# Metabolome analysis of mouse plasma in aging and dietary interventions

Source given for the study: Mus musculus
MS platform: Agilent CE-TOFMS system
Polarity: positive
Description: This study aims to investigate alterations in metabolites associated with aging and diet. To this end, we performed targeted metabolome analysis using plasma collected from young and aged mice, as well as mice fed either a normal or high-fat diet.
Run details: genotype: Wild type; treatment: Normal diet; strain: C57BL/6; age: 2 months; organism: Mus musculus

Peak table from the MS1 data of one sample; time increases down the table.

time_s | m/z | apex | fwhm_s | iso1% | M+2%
2429 | 83.149 | 3.0e3 | 49 | - | -
2430 | 66.884 | 3.4e3 | 8 | - | -
2430 | 251.073 | 3.3e3 | 1915 | - | -
2430 | 258.110 | 3.2e3 | 21 | - | -
2432 | 107.069 | 4.1e3 | 4 | - | -
2432 | 297.239 | 2.6e3 | 5 | - | -
2435 | 165.059 | 3.5e3 | 23 | - | -
2436 | 68.071 | 2.7e3 | 5 | - | -
2436 | 457.346 | 2.5e3 | 7 | - | -
2436 | 116.986 | 5.6e3 | 47 | - | -
2436 | 151.090 | 4.1e3 | 31 | - | -
2436 | 297.245 | 2.8e3 | 5 | - | -
2437 | 97.171 | 7.6e3 | 37 | - | -
2437 | 66.324 | 6.6e3 | 8 | - | -
2437 | 87.042 | 3.6e3 | 99 | - | -
2438 | 66.870 | 3.5e3 | 7 | - | -
2438 | 66.766 | 3.9e3 | 5 | - | -
2438 | 67.361 | 2.5e3 | 6 | - | -
2439 | 182.033 | 3.0e3 | 47 | - | -
2440 | 66.029 | 8.6e3 | 5 | - | -
2442 | 377.330 | 3.3e3 | 41 | - | -
2444 | 66.375 | 6.5e3 | 5 | - | -
2445 | 66.531 | 4.9e3 | 9 | - | -
2446 | 66.766 | 3.6e3 | 5 | - | -
2446 | 51.105 | 2.6e3 | 55 | - | -
2447 | 65.949 | 9.5e3 | 7 | - | -
2449 | 68.020 | 4.0e3 | 8 | - | -
2450 | 74.136 | 2.5e3 | 6 | - | -
2451 | 107.069 | 3.7e3 | 8 | - | -
2454 | 165.063 | 3.8e3 | 7 | - | -
2454 | 87.080 | 2.7e3 | 85 | - | -
2454 | 65.818 | 1.2e4 | 7 | - | -
2454 | 84.960 | 2.7e3 | 13 | - | -
2455 | 67.021 | 3.1e3 | 7 | - | -
2457 | 163.015 | 4.0e3 | 5 | - | -
2458 | 133.041 | 4.5e3 | 5 | - | -
2458 | 66.912 | 3.4e3 | 5 | - | -
2459 | 269.058 | 1.2e4 | 9 | - | -
2459 | 112.028 | 1.1e4 | 9 | - | -
2459 | 161.031 | 4.6e3 | 8 | - | -
2460 | 177.012 | 1.1e4 | 9 | - | -
2460 | 195.039 | 1.0e4 | 7 | - | -
2460 | 66.578 | 4.6e3 | 4 | - | -
2460 | 253.078 | 5.2e3 | 13 | 25 | -
2462 | 251.110 | 2.9e3 | 8 | - | -
2462 | 83.149 | 2.8e3 | 3 | - | -
2462 | 66.182 | 1.2e4 | 6 | - | -
2463 | 66.230 | 7.9e3 | 7 | - | -
2464 | 151.054 | 3.7e3 | 5 | - | -
2464 | 311.255 | 8.1e3 | 79 | - | -
2464 | 171.091 | 3.1e3 | 12 | - | -
2465 | 179.075 | 5.5e3 | 7 | 19 | -
2465 | 97.172 | 4.7e3 | 59 | - | -
2466 | 67.304 | 2.6e3 | 7 | - | -
2467 | 644.013 | 9.1e3 | 26 | 19 | -
2467 | 151.095 | 4.6e3 | 25 | - | -
2467 | 310.238 | 4.5e3 | 53 | - | -
2467 | 166.042 | 3.1e3 | 11 | - | -
2468 | 297.239 | 4.5e3 | 5 | 23 | -
2468 | 457.353 | 3.2e3 | 49 | - | -
2468 | 158.555 | 1.1e4 | 33 | - | -
2468 | 385.292 | 3.1e3 | 5 | - | -
2468 | 213.064 | 2.6e3 | 9 | - | -
2469 | 369.302 | 5.6e3 | 67 | - | -
2469 | 160.052 | 2.7e3 | 35 | - | -
2470 | 377.323 | 2.9e3 | 3 | - | -
2470 | 197.087 | 6.9e3 | 27 | 20 | -
2472 | 166.037 | 3.4e3 | 7 | - | -
2472 | 212.064 | 6.1e3 | 25 | 25 | -
2472 | 151.067 | 4.4e3 | 19 | - | -
2472 | 205.079 | 2.8e3 | 12 | - | -
2473 | 68.020 | 3.2e3 | 4 | - | -
2473 | 283.099 | 3.1e3 | 5 | - | -
2474 | 297.246 | 4.1e3 | 21 | - | -
2474 | 229.070 | 1.1e4 | 7 | - | -
2474 | 55.035 | 7.4e3 | 7 | - | -
2474 | 66.837 | 3.2e3 | 6 | - | -
2474 | 377.330 | 2.6e3 | 10 | - | -
2475 | 413.324 | 4.0e3 | 867 | - | -
2475 | 249.078 | 3.3e3 | 7 | - | -
2478 | 107.073 | 5.1e3 | 25 | - | -
2478 | 385.299 | 2.9e3 | 7 | - | -
2478 | 66.352 | 5.7e3 | 4 | - | -
2479 | 194.072 | 7.1e3 | 39 | - | -
2479 | 174.536 | 3.8e3 | 23 | - | -
2479 | 239.081 | 2.7e3 | 12 | - | -
2480 | 248.086 | 8.0e3 | 39 | 29 | -
2480 | 246.073 | 6.3e3 | 6 | - | -
2480 | 149.047 | 2.6e3 | 9 | - | -
2480 | 107.069 | 4.9e3 | 12 | - | -
2482 | 193.091 | 3.3e3 | 26 | - | -
2482 | 93.304 | 1.1e4 | 18 | - | -
2482 | 149.118 | 1.1e4 | 24 | - | -
2482 | 93.349 | 9.0e3 | 11 | - | -
2482 | 246.067 | 7.4e3 | 7 | - | -
2482 | 151.090 | 4.7e3 | 15 | - | -
2482 | 112.065 | 2.8e3 | 3 | - | -
2483 | 126.075 | 5.8e3 | 19 | - | -
2483 | 115.285 | 5.6e3 | 7 | - | -
2483 | 187.108 | 5.4e3 | 19 | - | -
2483 | 284.101 | 3.4e3 | 8 | - | -
2484 | 195.062 | 4.2e3 | 21 | - | -
2484 | 190.078 | 4.1e3 | 27 | - | -
2484 | 238.078 | 3.7e3 | 16 | - | -
2484 | 207.084 | 1.2e4 | 33 | 12 | -
2484 | 103.039 | 6.2e3 | 27 | - | -
2486 | 159.055 | 1.2e4 | 26 | - | -
2486 | 93.438 | 7.1e3 | 10 | - | -
2486 | 283.092 | 5.6e3 | 23 | 24 | -
2486 | 292.101 | 5.0e3 | 15 | - | -
2486 | 371.112 | 3.6e3 | 21 | - | -
2486 | 185.386 | 2.7e3 | 19 | - | -
2486 | 288.077 | 5.6e3 | 19 | - | -
2487 | 68.013 | 3.0e3 | 5 | - | -
2488 | 66.253 | 6.3e3 | 5 | - | -
2488 | 117.043 | 5.6e3 | 30 | - | -
2488 | 163.132 | 5.3e3 | 19 | - | -
2488 | 97.028 | 5.2e3 | 17 | - | -
2488 | 107.073 | 4.7e3 | 10 | - | -
2488 | 385.292 | 3.7e3 | 63 | - | -
2490 | 65.981 | 7.5e3 | 7 | - | -
2490 | 187.113 | 5.4e3 | 15 | - | -
2490 | 115.372 | 3.7e3 | 5 | - | -
2490 | 126.074 | 5.2e3 | 7 | - | -
2490 | 385.284 | 3.4e3 | 8 | - | -
2491 | 163.063 | 9.7e3 | 26 | - | -
2491 | 66.785 | 3.3e3 | 6 | - | -
2491 | 66.936 | 2.7e3 | 5 | - | -
2492 | 59.050 | 3.2e3 | 2605 | - | -
2493 | 372.121 | 5.1e3 | 23 | 41 | -
2493 | 352.584 | 4.8e3 | 19 | - | -
2493 | 238.084 | 4.4e3 | 19 | 40 | -
2493 | 336.099 | 4.4e3 | 15 | - | -
2493 | 298.082 | 3.9e3 | 33 | - | -
2493 | 289.094 | 2.7e3 | 24 | - | -
2494 | 209.560 | 7.4e3 | 12 | - | -
2494 | 290.079 | 6.4e3 | 21 | - | -
2494 | 240.098 | 5.7e3 | 39 | - | -
2494 | 292.094 | 5.5e3 | 17 | 26 | -
2494 | 282.091 | 4.7e3 | 23 | - | -
2494 | 117.047 | 4.5e3 | 4 | - | -
2494 | 398.113 | 4.5e3 | 13 | - | -
2494 | 146.056 | 4.0e3 | 26 | - | -
2494 | 195.068 | 4.0e3 | 15 | - | -
2494 | 66.917 | 2.9e3 | 4 | - | -
2494 | 290.586 | 2.7e3 | 13 | 43 | -
2494 | 204.577 | 5.1e3 | 5 | - | -
2494 | 387.611 | 4.0e3 | 9 | 60 | -
2494 | 201.570 | 3.0e3 | 15 | - | -
2496 | 66.813 | 3.2e3 | 7 | - | -
2496 | 317.086 | 3.0e3 | 30 | - | -
2496 | 66.959 | 2.9e3 | 8 | - | -
2497 | 198.098 | 1.3e4 | 26 | - | -
2497 | 68.017 | 3.2e3 | 10 | - | -
2498 | 55.016 | 6.3e3 | 13 | - | -
2498 | 159.060 | 5.0e3 | 7 | - | -
2498 | 426.220 | 3.3e3 | 67 | - | -
2499 | 218.049 | 7.8e3 | 23 | - | -
2499 | 336.106 | 3.0e3 | 9 | - | -
2499 | 67.347 | 2.5e3 | 7 | - | -
2500 | 107.073 | 4.5e3 | 29 | - | -
2500 | 151.096 | 4.0e3 | 5 | - | -
2500 | 67.026 | 3.2e3 | 9 | - | -
2500 | 67.181 | 3.1e3 | 6 | - | -
2502 | 295.103 | 9.3e3 | 33 | - | -
2502 | 117.047 | 3.3e3 | 8 | - | -
2503 | 297.245 | 4.7e3 | 26 | 21 | -
2503 | 169.036 | 3.0e3 | 11 | - | -
2504 | 65.902 | 9.3e3 | 8 | - | -
2504 | 66.230 | 7.7e3 | 7 | - | -
2505 | 65.968 | 8.7e3 | 6 | - | -
2505 | 83.149 | 2.7e3 | 31 | - | -
2508 | 179.074 | 3.3e3 | 11 | - | -
2509 | 66.681 | 4.1e3 | 8 | - | -
2509 | 64.979 | 2.6e3 | 6 | - | -
2510 | 67.314 | 2.5e3 | 7 | - | -
2510 | 179.080 | 2.9e3 | 15 | - | -
2511 | 66.653 | 4.3e3 | 7 | - | -
2512 | 177.011 | 7.7e3 | 6 | - | -
2512 | 269.059 | 6.4e3 | 9 | - | -
2512 | 161.031 | 3.6e3 | 11 | - | -
2512 | 457.353 | 3.2e3 | 81 | - | -
2512 | 105.055 | 3.1e3 | 13 | - | -
2513 | 66.230 | 7.9e3 | 8 | - | -
2514 | 68.019 | 3.9e3 | 20 | - | -
2514 | 51.106 | 2.7e3 | 43 | - | -
2514 | 67.347 | 2.6e3 | 3 | - | -
2515 | 65.972 | 8.8e3 | 3 | - | -
2515 | 377.330 | 3.7e3 | 68 | - | -
2515 | 429.320 | 2.5e3 | 47 | - | -
2516 | 87.043 | 5.3e3 | 21 | - | -
2516 | 66.940 | 3.2e3 | 9 | - | -
2518 | 66.024 | 8.4e3 | 4 | - | -
2518 | 66.700 | 4.0e3 | 7 | - | -
2519 | 153.035 | 4.6e3 | 10 | - | -
2519 | 66.936 | 3.2e3 | 4 | - | -
2519 | 162.991 | 2.6e3 | 12 | - | -
2519 | 87.076 | 2.5e3 | 4 | - | -
2520 | 151.050 | 6.7e3 | 11 | - | -
2520 | 116.986 | 4.1e3 | 7 | - | -
